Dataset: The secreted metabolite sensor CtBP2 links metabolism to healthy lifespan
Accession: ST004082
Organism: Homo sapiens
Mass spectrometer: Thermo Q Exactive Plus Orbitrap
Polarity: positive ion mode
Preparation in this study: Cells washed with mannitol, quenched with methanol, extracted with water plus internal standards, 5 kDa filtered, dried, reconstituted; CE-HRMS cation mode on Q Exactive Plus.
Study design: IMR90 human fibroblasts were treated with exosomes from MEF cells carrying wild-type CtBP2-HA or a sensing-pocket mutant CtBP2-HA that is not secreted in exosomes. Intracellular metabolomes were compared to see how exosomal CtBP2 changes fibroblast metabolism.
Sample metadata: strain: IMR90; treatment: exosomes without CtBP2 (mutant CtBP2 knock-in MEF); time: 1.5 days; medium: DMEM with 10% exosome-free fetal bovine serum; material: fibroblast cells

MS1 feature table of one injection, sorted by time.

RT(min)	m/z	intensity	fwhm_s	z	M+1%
8.37	279.170	1.0e5	5	1	15
8.37	181.987	2.4e4	7	-	-
8.37	215.128	1.8e4	7	-	-
8.37	286.176	1.6e4	4	-	-
8.37	201.112	1.6e4	8	-	-
8.37	103.075	1.4e4	8	-	-
8.38	346.222	5.9e4	3	1	21
8.38	148.097	4.9e4	4	1	7
8.38	248.087	4.6e4	4	1	9
8.38	115.075	1.4e4	8	-	-
8.38	111.011	1.2e4	6	-	-
8.39	262.103	2.9e4	3	1	10
8.39	209.059	2.3e4	3	-	-
8.39	279.100	1.6e4	3	-	-
8.39	77.023	1.4e4	7	-	-
8.39	302.134	1.4e4	7	-	-
8.40	237.054	1.8e4	3	-	-
8.41	320.242	7.4e4	3	1	19
8.41	84.044	3.7e4	2	-	-
8.41	274.176	2.9e4	3	-	-
8.41	276.155	2.8e4	3	1	13
8.41	164.984	2.4e4	7	-	-
8.42	233.113	1.4e5	2	-	-
8.42	235.092	5.4e4	2	-	-
8.42	771.078	4.5e4	2	-	-
8.42	278.146	3.1e4	3	-	-
8.43	247.128	1.2e5	6	1	12
8.43	154.292	2.2e4	2	-	-
8.43	496.213	2.1e4	2	-	-
8.43	343.160	8.4e4	3	-	-
8.43	489.229	5.9e4	3	-	-
8.43	265.121	2.5e4	2	-	-
8.43	152.073	1.2e4	3	-	-
8.44	143.133	1.5e5	3	-	-
8.44	151.184	1.4e5	3	-	-
8.44	102.055	1.2e5	4	-	-
8.44	768.096	6.8e4	3	-	-
8.44	878.088	4.9e4	3	3	96
8.44	731.853	3.5e4	3	-	-
8.44	149.092	3.4e4	3	-	-
8.44	423.208	3.4e4	3	-	-
8.44	393.197	3.1e4	2	-	-
8.44	147.324	2.9e4	2	-	-
8.44	281.113	2.9e4	3	-	-
8.44	75.031	2.8e4	3	-	-
8.44	146.828	1.9e4	2	-	-
8.44	126.767	1.4e4	2	-	-
8.44	304.806	1.3e4	2	-	-
8.45	877.421	1.4e5	2	1	34
8.45	143.133	1.3e5	4	-	-
8.45	151.185	1.2e5	3	-	-
8.45	828.730	1.0e5	2	3	118
8.45	731.352	8.7e4	2	-	-
8.45	877.754	8.1e4	3	-	-
8.45	780.041	7.0e4	3	-	-
8.45	493.133	6.3e4	4	-	-
8.45	312.122	6.2e4	5	-	-
8.45	146.734	3.6e4	4	-	-
8.45	458.188	2.9e4	3	-	-
8.45	73.285	1.5e4	3	-	-
8.45	282.141	1.3e4	2	-	-
8.46	147.097	1.4e5	4	-	-
8.46	131.047	5.4e4	3	-	-
8.46	804.385	4.8e4	3	2	99
8.46	117.102	4.0e4	3	-	-
8.46	658.819	3.7e4	2	-	-
8.46	295.128	3.7e4	3	-	-
8.46	129.066	1.8e4	2	-	-
8.47	409.156	7.1e4	3	-	-
8.47	74.023	3.5e4	4	-	-
8.47	510.216	2.9e4	4	-	-
8.47	96.936	2.8e4	5	-	-
8.48	263.087	7.8e4	4	-	-
8.48	423.171	5.3e4	3	-	-
8.48	67.564	2.5e4	4	-	-
8.49	113.300	1.0e5	4	-	-
8.49	118.944	9.3e4	2	-	-
8.49	71.073	2.7e4	2	-	-
8.50	277.102	1.3e5	4	-	-
8.50	232.131	3.2e4	4	-	-
8.50	115.831	3.0e4	4	-	-
8.50	233.149	2.6e4	4	-	-
8.50	185.032	2.5e4	3	-	-
8.50	116.312	2.5e4	4	-	-
8.50	288.191	2.4e4	5	-	-
8.50	66.063	2.3e4	4	-	-
8.50	113.299	9.7e4	4	-	-
8.50	164.984	2.4e4	4	-	-
8.50	315.127	2.3e4	3	-	-
8.51	332.206	4.4e4	5	-	-
8.51	169.058	3.5e4	4	-	-
8.52	483.242	1.0e5	2	-	-
8.52	253.115	8.3e4	3	-	-
8.52	138.052	8.3e4	3	-	-
8.52	368.178	7.1e4	3	-	-
8.52	154.026	5.0e4	3	-	-
8.52	304.175	2.6e4	4	-	-
8.52	281.116	2.1e4	2	-	-
8.52	278.145	2.0e4	3	-	-
8.52	158.117	1.7e4	6	-	-
